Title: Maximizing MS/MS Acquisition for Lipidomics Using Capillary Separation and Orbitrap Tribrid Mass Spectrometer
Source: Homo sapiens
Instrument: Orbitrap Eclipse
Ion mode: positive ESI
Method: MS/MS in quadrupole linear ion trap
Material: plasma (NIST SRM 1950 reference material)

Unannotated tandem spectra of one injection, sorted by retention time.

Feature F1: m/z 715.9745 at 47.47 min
(356.8400, 16%)
(357.7710, 41%)
(372.7541, 10%)
(383.7550, 10%)
(384.8030, 45%)
(385.6730, 44%)
(386.0471, 24%)
(399.7021, 25%)
(400.8230, 18%)
(402.0410, 12%)
(426.7621, 42%)
(427.8101, 75%)
(442.7360, 31%)
(468.7580, 19%)
(469.8150, 65%)
(473.8401, 11%)
(484.9410, 27%)
(496.8850, 14%)
(497.6681, 10%)
(510.8311, 12%)
(511.9830, 100%)
(514.8121, 12%)
(515.8310, 43%)
(522.5861, 16%)
(523.0161, 10%)
(526.8240, 11%)
(536.8441, 14%)
(537.8201, 16%)
(539.0280, 11%)
(542.7360, 11%)
(543.7690, 28%)
(564.9130, 28%)
(565.9590, 14%)
(579.8920, 62%)
(592.9431, 21%)
(607.0460, 66%)

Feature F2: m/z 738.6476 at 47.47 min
(100.1030, 3%)
(102.0481, 6%)
(184.0720, 100%)
(185.0401, 11%)
(534.9980, 6%)
(616.9350, 4%)

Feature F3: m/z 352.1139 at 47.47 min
(54.9670, 8%)
(95.0970, 4%)
(98.9721, 100%)
(101.0051, 8%)
(102.0690, 11%)
(335.1400, 4%)

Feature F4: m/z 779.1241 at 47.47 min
(88.0300, 88%)
(102.1361, 47%)
(103.0531, 36%)
(142.0320, 19%)
(387.8351, 25%)
(428.7941, 19%)
(429.8311, 34%)
(440.7320, 25%)
(443.0060, 31%)
(445.9621, 25%)
(452.8020, 19%)
(471.8941, 50%)
(482.8880, 22%)
(485.7770, 29%)
(497.8751, 37%)
(507.8591, 20%)
(512.9911, 26%)
(513.8130, 48%)
(514.9141, 20%)
(516.4380, 21%)
(517.8470, 46%)
(522.9030, 26%)
(540.8280, 44%)
(546.0490, 45%)
(549.9290, 100%)
(554.5450, 18%)
(567.7350, 20%)
(580.8810, 23%)
(581.9600, 30%)
(596.4971, 20%)
(609.1200, 35%)
(668.8140, 20%)
(718.0330, 28%)
(719.0590, 21%)
(719.4820, 33%)
(760.8040, 32%)

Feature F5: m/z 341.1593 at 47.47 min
(55.0440, 7%)
(57.0251, 43%)
(59.0421, 4%)
(68.9690, 12%)
(70.9690, 13%)
(73.0421, 100%)
(73.9670, 18%)
(82.0961, 5%)
(82.9630, 9%)
(85.0460, 23%)
(86.0491, 10%)
(89.0930, 5%)
(91.0160, 78%)
(92.0380, 25%)
(95.1250, 7%)
(98.9831, 40%)
(99.9130, 14%)
(101.0930, 7%)
(102.1130, 27%)
(124.9641, 7%)
(140.0020, 4%)
(141.9670, 5%)
(179.0640, 5%)
(183.1310, 6%)
(185.0290, 4%)
(212.2480, 5%)
(215.8881, 5%)
(225.8531, 5%)
(240.0501, 10%)
(253.9440, 5%)
(267.7621, 4%)
(278.7430, 4%)
(289.0660, 6%)
(300.0291, 11%)
(314.0760, 7%)
(326.0740, 18%)

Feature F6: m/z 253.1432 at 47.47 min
(54.9620, 19%)
(56.9271, 71%)
(59.0631, 16%)
(67.0020, 13%)
(69.0200, 26%)
(71.0031, 14%)
(81.0390, 36%)
(83.0830, 18%)
(89.0300, 11%)
(93.0550, 8%)
(95.0590, 32%)
(97.0110, 22%)
(99.0140, 100%)
(100.8810, 11%)
(102.0510, 8%)
(103.0910, 10%)
(107.0311, 18%)
(109.0130, 36%)
(113.1281, 12%)
(121.1390, 10%)
(122.9290, 16%)
(133.0960, 8%)
(137.0470, 12%)
(141.0450, 75%)
(151.1080, 23%)
(155.0460, 11%)
(169.1210, 11%)
(179.0670, 39%)
(197.0860, 87%)
(207.1070, 11%)
(211.2680, 10%)
(216.9680, 21%)
(225.2101, 12%)
(229.0170, 20%)
(235.0790, 29%)
(235.9941, 10%)

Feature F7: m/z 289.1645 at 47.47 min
(54.9760, 9%)
(58.9690, 7%)
(68.9781, 7%)
(71.0020, 7%)
(72.9350, 9%)
(83.0440, 7%)
(85.0250, 26%)
(88.0570, 13%)
(95.1141, 6%)
(97.0101, 13%)
(99.0840, 39%)
(105.0680, 9%)
(107.1430, 9%)
(109.1030, 15%)
(119.1500, 10%)
(120.9181, 23%)
(123.1100, 8%)
(125.0861, 8%)
(131.1710, 7%)
(135.1640, 26%)
(149.1731, 14%)
(158.8720, 8%)
(160.9960, 7%)
(162.9481, 31%)
(173.0020, 11%)
(177.0511, 10%)
(187.0081, 16%)
(189.1270, 6%)
(193.1210, 7%)
(201.0901, 13%)
(203.2200, 5%)
(215.1111, 19%)
(229.0801, 25%)
(233.1591, 11%)
(271.0930, 11%)
(289.1630, 100%)

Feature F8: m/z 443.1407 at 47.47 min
(57.0550, 8%)
(71.0210, 12%)
(121.0331, 5%)
(139.1010, 13%)
(185.1140, 22%)
(203.1620, 100%)

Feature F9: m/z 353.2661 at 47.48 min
(56.9761, 100%)
(58.9830, 23%)
(69.0640, 42%)
(71.0380, 38%)
(74.0731, 14%)
(81.0200, 15%)
(83.1170, 36%)
(85.0610, 20%)
(92.9360, 18%)
(95.0660, 35%)
(99.1240, 89%)
(99.9490, 14%)
(102.0490, 31%)
(107.0091, 17%)
(108.9871, 33%)
(115.0150, 14%)
(122.1320, 11%)
(133.0341, 13%)
(134.9770, 19%)
(137.0691, 19%)
(164.9011, 20%)
(171.0210, 12%)
(192.8370, 14%)
(197.0070, 12%)
(205.1830, 22%)
(207.0700, 12%)
(227.2490, 27%)
(233.1691, 40%)
(241.0251, 16%)
(275.3021, 12%)
(293.1651, 19%)
(311.0140, 14%)
(322.7760, 16%)
(325.0861, 14%)
(335.0401, 21%)
(335.3520, 20%)

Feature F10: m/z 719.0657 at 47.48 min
(68.9450, 9%)
(88.1230, 100%)
(121.0860, 5%)
(146.8600, 6%)
(176.8901, 4%)
(184.0751, 5%)
(271.3000, 4%)
(356.8490, 5%)
(384.9620, 5%)
(388.1090, 6%)
(425.7970, 5%)
(428.7340, 5%)
(431.7930, 5%)
(440.0300, 6%)
(479.1571, 6%)
(483.6850, 4%)
(500.1880, 5%)
(512.0681, 5%)
(518.4650, 8%)
(523.3180, 4%)
(524.8751, 5%)
(529.0440, 10%)
(530.2891, 7%)
(552.0000, 6%)
(553.9890, 6%)
(567.6890, 5%)
(568.0670, 4%)
(568.6351, 4%)
(579.9280, 11%)
(593.0120, 4%)
(619.2660, 4%)
(620.7571, 5%)
(621.8741, 7%)
(661.0300, 5%)
(678.8830, 5%)
(685.0960, 7%)

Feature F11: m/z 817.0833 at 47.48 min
(81.0341, 4%)
(83.9771, 6%)
(121.1280, 6%)
(129.0351, 4%)
(184.1010, 100%)
(185.9780, 3%)
(188.1940, 4%)
(210.9581, 4%)
(216.2410, 8%)
(269.0280, 4%)
(373.6540, 5%)
(386.7681, 4%)
(388.8440, 10%)
(425.6700, 5%)
(433.9380, 11%)
(452.9310, 4%)
(468.8201, 8%)
(473.0370, 6%)
(481.7250, 8%)
(483.8311, 6%)
(500.9541, 4%)
(515.0800, 4%)
(522.6240, 5%)
(527.4430, 4%)
(527.8580, 4%)
(528.6301, 3%)
(536.8830, 3%)
(537.7450, 13%)
(551.9450, 17%)
(591.8120, 4%)
(593.0170, 4%)
(621.1040, 6%)
(713.8650, 4%)
(749.1060, 4%)
(756.9650, 5%)
(757.3890, 7%)

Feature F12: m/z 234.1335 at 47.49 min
(44.9200, 28%)
(54.9940, 21%)
(56.9531, 8%)
(58.8970, 7%)
(67.0390, 5%)
(69.0760, 3%)
(70.9770, 11%)
(83.0481, 26%)
(88.9491, 18%)
(92.9880, 3%)
(95.0420, 3%)
(99.1160, 8%)
(101.1270, 19%)
(101.9851, 3%)
(104.9761, 4%)
(107.0890, 5%)
(109.0421, 3%)
(111.0321, 74%)
(129.1140, 11%)
(147.1050, 11%)
(154.9320, 90%)
(162.0050, 4%)
(164.0211, 3%)
(173.0511, 85%)
(177.8960, 4%)
(188.1571, 4%)
(198.1651, 3%)
(198.9500, 15%)
(205.9451, 4%)
(216.0690, 7%)
(217.1391, 100%)

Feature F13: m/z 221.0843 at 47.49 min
(57.0260, 3%)
(69.0681, 3%)
(72.9791, 17%)
(74.9990, 7%)
(91.0300, 13%)
(93.0140, 7%)
(121.0760, 5%)
(135.0380, 4%)
(148.9890, 100%)
(162.9670, 3%)
(177.0030, 8%)
(209.0271, 5%)

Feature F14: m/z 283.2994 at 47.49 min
(54.9061, 10%)
(88.0260, 36%)
(142.0871, 100%)

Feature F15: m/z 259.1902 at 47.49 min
(54.9000, 24%)
(56.9380, 52%)
(68.9550, 50%)
(71.0880, 34%)
(79.0531, 20%)
(94.9621, 39%)
(99.0290, 31%)
(100.9850, 30%)
(105.0031, 27%)
(107.0710, 29%)
(109.0430, 13%)
(111.0340, 85%)
(114.9551, 19%)
(121.0301, 47%)
(122.9010, 100%)
(129.0750, 79%)
(132.9990, 14%)
(139.0310, 15%)
(140.9360, 15%)
(145.0340, 16%)
(147.0360, 45%)
(149.0860, 39%)
(158.9680, 18%)
(160.9500, 54%)
(172.9270, 17%)
(175.0381, 62%)
(177.0970, 18%)
(185.1120, 28%)
(189.1700, 45%)
(199.1360, 32%)
(203.0671, 35%)
(216.8370, 25%)
(217.1600, 20%)
(231.1510, 71%)
(241.1000, 35%)
(243.7810, 18%)

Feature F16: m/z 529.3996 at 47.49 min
(85.0581, 6%)
(85.9900, 6%)
(88.0110, 11%)
(103.1210, 49%)
(104.0940, 72%)
(184.0450, 100%)
(285.1501, 3%)
(511.2570, 9%)
(511.5820, 12%)

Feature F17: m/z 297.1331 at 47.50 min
(54.9930, 36%)
(57.0361, 30%)
(59.0070, 3%)
(69.0381, 10%)
(70.9671, 11%)
(72.9321, 23%)
(75.0490, 8%)
(81.0031, 21%)
(83.0470, 9%)
(85.0511, 9%)
(91.0440, 17%)
(92.0590, 3%)
(93.0350, 9%)
(95.1320, 6%)
(97.1211, 6%)
(99.1091, 5%)
(108.9990, 4%)
(111.1040, 4%)
(121.1000, 10%)
(125.1550, 4%)
(133.0390, 7%)
(139.0990, 4%)
(148.9221, 3%)
(177.1900, 5%)
(199.0591, 9%)
(222.9700, 5%)
(225.0070, 32%)
(226.0270, 16%)
(227.0480, 100%)
(229.0650, 10%)
(251.2270, 5%)
(264.9371, 3%)
(267.0380, 4%)
(280.9831, 15%)
(282.7910, 6%)
(283.2260, 11%)

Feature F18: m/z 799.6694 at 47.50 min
(86.1040, 5%)
(143.0420, 3%)
(183.9601, 100%)
(184.9100, 10%)
(310.9880, 4%)

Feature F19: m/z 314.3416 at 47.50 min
(54.9081, 68%)
(56.9350, 9%)
(80.9690, 41%)
(91.0711, 100%)
(97.0240, 4%)
(99.0120, 9%)
(148.8961, 42%)
(150.0800, 30%)
(153.0140, 3%)
(225.1280, 79%)

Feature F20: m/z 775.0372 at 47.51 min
(184.0070, 10%)
(314.2921, 96%)
(314.7830, 13%)
(315.3270, 100%)
(315.9840, 4%)
(383.7390, 27%)
(399.8811, 8%)
(424.9360, 5%)
(425.8020, 26%)
(439.8751, 6%)
(440.9960, 7%)
(442.1511, 5%)
(465.7101, 4%)
(468.0370, 17%)
(482.0200, 6%)
(482.8600, 10%)
(483.7680, 6%)
(509.0720, 6%)
(509.8930, 57%)
(513.8190, 22%)
(514.8330, 4%)
(522.0170, 6%)
(525.7940, 7%)
(536.5520, 5%)
(541.5681, 12%)
(541.8961, 25%)
(547.1481, 5%)
(563.2680, 4%)
(563.7361, 5%)
(564.1271, 4%)
(577.9141, 18%)
(590.8961, 12%)
(604.7430, 11%)
(605.1870, 15%)
(609.2040, 4%)
(714.9401, 24%)

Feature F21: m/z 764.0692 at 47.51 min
(74.0680, 3%)
(102.0691, 100%)
(104.1400, 3%)
(286.2070, 3%)
(381.9390, 4%)
(412.8170, 7%)
(441.7460, 5%)
(454.8360, 3%)
(496.8961, 3%)
(498.4111, 5%)
(526.2020, 3%)
(561.7710, 3%)
(620.7730, 12%)
(623.5491, 5%)
(674.8590, 4%)
(695.4430, 4%)

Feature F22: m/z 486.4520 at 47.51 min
(58.9410, 27%)
(59.9310, 100%)
(74.0500, 7%)
(88.0441, 38%)
(88.9540, 7%)
(102.9051, 3%)
(123.1580, 4%)
(124.1400, 5%)
(129.1021, 4%)
(166.0740, 5%)
(202.1930, 3%)
(206.9771, 3%)
(212.2251, 4%)
(223.0810, 3%)
(300.0901, 3%)
(357.9100, 10%)
(359.0821, 7%)
(374.4001, 4%)
(381.8790, 3%)
(393.0520, 4%)
(402.4920, 17%)
(402.8170, 8%)
(408.1940, 4%)
(450.3591, 4%)

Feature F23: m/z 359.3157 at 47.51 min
(54.9001, 5%)
(57.0390, 6%)
(71.0800, 6%)
(81.0900, 5%)
(85.0860, 4%)
(95.0250, 5%)
(97.0670, 5%)
(99.0960, 100%)
(99.9950, 39%)
(109.0680, 3%)
(177.0090, 4%)
(226.0430, 5%)
(270.0861, 14%)
(341.2170, 8%)

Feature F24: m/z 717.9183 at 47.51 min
(184.1090, 51%)
(202.2520, 24%)
(356.8251, 41%)
(385.9590, 21%)
(386.7341, 70%)
(401.1111, 25%)
(401.8680, 29%)
(426.7140, 31%)
(428.1911, 30%)
(428.7440, 42%)
(429.0820, 47%)
(442.8680, 51%)
(443.8210, 43%)
(469.8581, 20%)
(470.8630, 87%)
(479.9520, 24%)
(484.9731, 32%)
(485.9100, 85%)
(495.9420, 27%)
(498.9821, 31%)
(512.3110, 23%)
(512.9940, 100%)
(516.7930, 42%)
(521.6271, 33%)
(523.9921, 60%)
(525.7850, 28%)
(538.8540, 31%)
(539.8851, 24%)
(545.1430, 21%)
(551.9150, 45%)
(565.8630, 26%)
(580.8781, 67%)
(594.0161, 27%)
(607.8990, 49%)
(608.2070, 34%)
(717.9250, 79%)

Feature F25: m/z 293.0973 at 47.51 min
(56.9770, 15%)
(58.9570, 12%)
(71.0570, 5%)
(81.0191, 7%)
(83.1090, 5%)
(85.0650, 4%)
(100.9851, 100%)
(109.0900, 4%)
(121.0610, 5%)
(123.0530, 73%)
(148.9290, 18%)
(163.1100, 7%)
(180.8451, 4%)
(189.1870, 4%)
(190.9801, 6%)
(197.0901, 6%)
(209.0150, 3%)
(233.1791, 5%)
(237.2780, 10%)
(251.1380, 5%)
(275.0101, 6%)

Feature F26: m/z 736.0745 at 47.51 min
(74.0910, 21%)
(86.0550, 4%)
(102.0920, 100%)
(103.1170, 5%)
(202.0800, 4%)
(345.0360, 4%)
(355.7720, 4%)
(383.8050, 7%)
(385.7910, 5%)
(398.6801, 9%)
(424.8490, 5%)
(425.7141, 6%)
(426.2041, 7%)
(440.6880, 9%)
(443.4800, 5%)
(454.7920, 6%)
(456.1911, 5%)
(465.4640, 4%)
(466.6721, 4%)
(467.8520, 8%)
(483.0471, 3%)
(495.2260, 7%)
(509.9630, 9%)
(510.4260, 5%)
(525.9420, 7%)
(538.8110, 4%)
(552.0130, 10%)
(552.8871, 7%)
(583.8170, 3%)
(584.9510, 4%)
(607.3100, 4%)
(615.8330, 5%)
(619.0541, 12%)
(657.9720, 11%)
(675.8270, 5%)
(682.4480, 8%)

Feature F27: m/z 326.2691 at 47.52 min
(56.9210, 6%)
(58.9341, 26%)
(62.0851, 3%)
(70.9380, 6%)
(82.8861, 4%)
(85.0520, 6%)
(85.8911, 4%)
(88.0610, 12%)
(95.0760, 4%)
(102.0750, 6%)
(111.0610, 4%)
(117.0861, 10%)
(121.1080, 14%)
(139.0291, 3%)
(166.9740, 3%)
(170.0251, 3%)
(175.1430, 3%)
(178.9960, 3%)
(183.1260, 17%)
(187.9170, 3%)
(196.2220, 3%)
(228.0840, 3%)
(242.0210, 100%)
(253.2131, 3%)
(265.9480, 4%)
(280.9490, 4%)
(283.8680, 3%)
(284.2240, 6%)
(291.0571, 3%)

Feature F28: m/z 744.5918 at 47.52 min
(86.0221, 4%)
(184.0140, 100%)
(413.8800, 5%)
(427.7540, 3%)
(455.6581, 6%)
(469.9850, 3%)
(508.3830, 3%)
(512.7410, 12%)
(539.9210, 10%)
(603.5950, 16%)
(620.5190, 4%)
(621.9850, 9%)

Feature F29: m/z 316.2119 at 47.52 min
(54.9180, 53%)
(56.9620, 100%)
(58.0220, 17%)
(71.0320, 26%)
(73.9470, 32%)
(81.0251, 55%)
(83.0820, 27%)
(85.0990, 19%)
(91.0140, 29%)
(92.0161, 48%)
(93.0231, 15%)
(97.0810, 27%)
(99.0530, 22%)
(102.0540, 40%)
(111.8770, 14%)
(122.0871, 26%)
(123.1300, 33%)
(137.0970, 25%)
(138.9860, 56%)
(140.1261, 43%)
(148.9930, 53%)
(158.9950, 22%)
(175.8671, 21%)
(183.8310, 19%)
(186.1241, 40%)
(203.9280, 17%)
(204.2330, 34%)
(215.8400, 58%)
(216.1691, 60%)
(224.9590, 17%)
(227.1530, 34%)
(244.9790, 14%)
(256.9951, 26%)
(260.1420, 49%)
(299.0680, 42%)
(301.1250, 15%)

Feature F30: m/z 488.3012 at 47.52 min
(59.9791, 9%)
(74.0350, 100%)
(88.0611, 11%)
(102.0180, 15%)
(103.9561, 3%)
(119.0920, 18%)
(127.0630, 12%)
(129.1240, 4%)
(218.9801, 3%)
(327.2570, 52%)
(338.2590, 6%)
(347.2771, 13%)
(355.9631, 6%)
(404.8550, 3%)
(453.1360, 3%)
(470.0250, 5%)
(477.6800, 5%)

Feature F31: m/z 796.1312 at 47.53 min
(88.0710, 3%)
(102.0770, 100%)
(184.0160, 11%)
(426.8681, 6%)
(468.7200, 5%)
(510.9751, 5%)
(552.9421, 14%)
(584.9031, 5%)

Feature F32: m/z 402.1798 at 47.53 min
(55.0011, 4%)
(73.0311, 7%)
(73.9710, 4%)
(91.0640, 8%)
(98.9911, 100%)
(99.9191, 37%)
(129.0431, 8%)
(149.0250, 12%)
(149.9801, 4%)
(157.0060, 5%)
(167.0220, 11%)
(168.0061, 5%)
(171.1140, 19%)
(185.0481, 6%)
(221.0400, 18%)
(222.1050, 21%)
(225.0181, 49%)
(226.1180, 53%)
(226.9940, 7%)
(227.9010, 6%)
(238.9340, 12%)
(239.2601, 13%)
(240.0201, 38%)
(281.9101, 3%)
(295.0701, 11%)
(295.7371, 6%)
(296.1241, 37%)
(298.9791, 9%)
(299.9530, 23%)
(312.9930, 4%)
(314.0790, 12%)

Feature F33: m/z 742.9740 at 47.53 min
(184.0290, 29%)
(315.3400, 8%)
(356.1240, 8%)
(382.6620, 9%)
(383.6660, 10%)
(398.8440, 13%)
(399.7241, 12%)
(411.9701, 21%)
(412.8050, 10%)
(427.0100, 19%)
(440.9030, 7%)
(453.9141, 41%)
(467.7791, 9%)
(468.0800, 10%)
(468.7540, 42%)
(469.2270, 18%)
(469.7130, 11%)
(470.0171, 9%)
(483.6990, 8%)
(495.7431, 33%)
(496.1140, 24%)
(499.3040, 7%)
(509.8251, 7%)
(510.8650, 100%)
(534.2050, 10%)
(535.3570, 7%)
(536.8880, 7%)
(537.7321, 42%)
(538.0930, 63%)
(560.9290, 10%)
(570.2270, 16%)
(577.7380, 13%)
(578.9040, 7%)
(619.8281, 86%)
(620.1951, 19%)
(701.0370, 8%)

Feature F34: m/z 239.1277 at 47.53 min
(44.9210, 48%)
(57.0061, 38%)
(58.9480, 9%)
(67.0200, 10%)
(68.9940, 10%)
(70.9740, 9%)
(72.9860, 27%)
(80.9830, 10%)
(82.9871, 6%)
(85.0520, 10%)
(88.9621, 39%)
(91.0850, 69%)
(102.1111, 50%)
(105.0270, 44%)
(109.0550, 10%)
(119.0390, 9%)
(121.0961, 8%)
(123.0840, 16%)
(127.0320, 5%)
(133.0240, 8%)
(136.9791, 13%)
(143.0481, 6%)
(147.0740, 7%)
(150.9030, 5%)
(155.0920, 6%)
(161.0220, 10%)
(162.8670, 7%)
(164.8260, 6%)
(165.1680, 5%)
(166.9680, 6%)
(179.1471, 7%)
(183.0151, 5%)
(192.9930, 5%)
(197.1510, 5%)
(211.0391, 16%)
(221.1290, 100%)

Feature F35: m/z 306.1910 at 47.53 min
(55.0280, 4%)
(56.9290, 13%)
(71.0640, 4%)
(85.0931, 3%)
(88.0640, 70%)
(89.0331, 6%)
(97.0441, 4%)
(99.0480, 100%)
(105.0720, 3%)
(109.0941, 5%)
(111.0971, 4%)
(113.0781, 7%)
(121.0810, 5%)
(123.9871, 4%)
(131.1490, 4%)
(133.1580, 4%)
(161.0670, 3%)
(163.9510, 8%)
(172.0040, 4%)
(218.1370, 3%)
(220.0120, 4%)
(227.2760, 3%)
(260.1741, 6%)
(264.0410, 13%)
(271.1591, 10%)
(288.1130, 5%)

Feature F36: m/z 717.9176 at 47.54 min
(88.0911, 91%)
(184.0390, 100%)
(357.8111, 23%)
(373.9230, 31%)
(385.9830, 34%)
(386.8621, 30%)
(387.7350, 31%)
(401.1011, 21%)
(413.7830, 26%)
(428.4891, 21%)
(429.9921, 70%)
(442.8201, 47%)
(443.9751, 29%)
(444.7570, 34%)
(470.1471, 22%)
(486.3890, 31%)
(486.8831, 33%)
(496.8231, 32%)
(508.9000, 35%)
(511.9020, 22%)
(512.7780, 23%)
(514.1410, 30%)
(522.8760, 24%)
(524.4340, 22%)
(524.7581, 46%)
(525.9200, 25%)
(542.9510, 34%)
(553.8771, 21%)
(566.0070, 25%)
(566.8330, 28%)
(567.2080, 32%)
(582.0070, 58%)
(609.0601, 23%)
(616.8781, 23%)
(619.9500, 29%)
(659.0520, 23%)

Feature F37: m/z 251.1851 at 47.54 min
(56.9811, 71%)
(57.9050, 11%)
(58.9990, 93%)
(59.9050, 32%)
(88.0631, 10%)
(99.0561, 11%)
(101.0120, 33%)
(102.1080, 71%)
(110.0990, 10%)
(118.0581, 6%)
(121.0191, 16%)
(123.0610, 5%)
(135.9910, 7%)
(138.1431, 5%)
(146.9691, 6%)
(149.0320, 13%)
(149.8980, 22%)
(151.9351, 10%)
(154.1360, 7%)
(160.8700, 5%)
(163.0060, 12%)
(163.9121, 10%)
(165.1451, 9%)
(178.9090, 8%)
(182.0521, 6%)
(188.2240, 5%)
(191.2320, 7%)
(192.2010, 11%)
(192.9750, 10%)
(196.0930, 70%)
(207.1310, 5%)
(210.0440, 13%)
(217.0310, 7%)
(224.1700, 28%)
(234.0590, 67%)
(235.1140, 100%)

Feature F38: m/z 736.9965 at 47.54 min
(88.0610, 16%)
(102.0321, 100%)
(102.9850, 15%)
(355.8260, 7%)
(356.9150, 11%)
(384.6680, 34%)
(397.4160, 7%)
(398.8791, 12%)
(399.9611, 7%)
(426.7641, 40%)
(427.2390, 8%)
(428.8031, 11%)
(459.0710, 8%)
(468.8500, 53%)
(469.6871, 9%)
(470.7021, 10%)
(482.9700, 19%)
(504.7820, 7%)
(510.8210, 67%)
(511.2460, 15%)
(514.8230, 11%)
(525.9760, 45%)
(539.7170, 16%)
(552.9741, 75%)
(557.3910, 8%)
(557.9120, 9%)
(570.6560, 8%)
(584.9200, 56%)
(585.3880, 8%)
(616.6191, 11%)
(616.9610, 14%)
(619.7640, 47%)
(657.9740, 16%)
(658.9291, 44%)
(659.3791, 10%)
(661.4640, 8%)

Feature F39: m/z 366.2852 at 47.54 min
(56.9650, 36%)
(58.9590, 15%)
(69.0530, 9%)
(71.0880, 7%)
(81.0430, 9%)
(83.0850, 6%)
(85.0930, 5%)
(88.0721, 100%)
(89.0670, 5%)
(95.0560, 10%)
(98.9010, 8%)
(110.9810, 13%)
(114.9780, 12%)
(117.0631, 5%)
(125.0200, 12%)
(127.0850, 7%)
(128.0871, 5%)
(157.0700, 6%)
(179.0940, 8%)
(180.9740, 6%)
(191.0470, 7%)
(205.0730, 4%)
(219.2560, 8%)
(225.9930, 7%)
(227.0430, 5%)
(229.0581, 7%)
(240.1760, 5%)
(263.2740, 5%)
(278.1130, 6%)
(284.2801, 8%)
(320.1120, 10%)
(323.9890, 9%)
(330.2280, 5%)
(331.0710, 5%)
(338.3101, 10%)
(347.8181, 5%)

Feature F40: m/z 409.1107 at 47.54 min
(54.9981, 9%)
(58.9800, 8%)
(66.9930, 3%)
(68.9160, 7%)
(71.0010, 4%)
(83.1071, 5%)
(88.0180, 4%)
(99.0721, 7%)
(100.9370, 6%)
(102.1011, 7%)
(123.0030, 5%)
(137.0960, 3%)
(147.1510, 6%)
(149.0300, 6%)
(168.1290, 5%)
(174.9181, 5%)
(196.9480, 9%)
(229.0640, 100%)
(231.0151, 6%)
(271.0500, 78%)
(287.0130, 4%)
(289.1151, 8%)
(299.0540, 5%)
(306.9221, 6%)
(310.8381, 4%)
(333.1641, 4%)
(337.0781, 4%)
(348.9750, 15%)
(352.7751, 4%)
(353.0900, 5%)
(354.7600, 13%)
(356.8590, 4%)
(367.1591, 8%)
(380.8761, 6%)
(381.3330, 5%)
(384.8451, 4%)
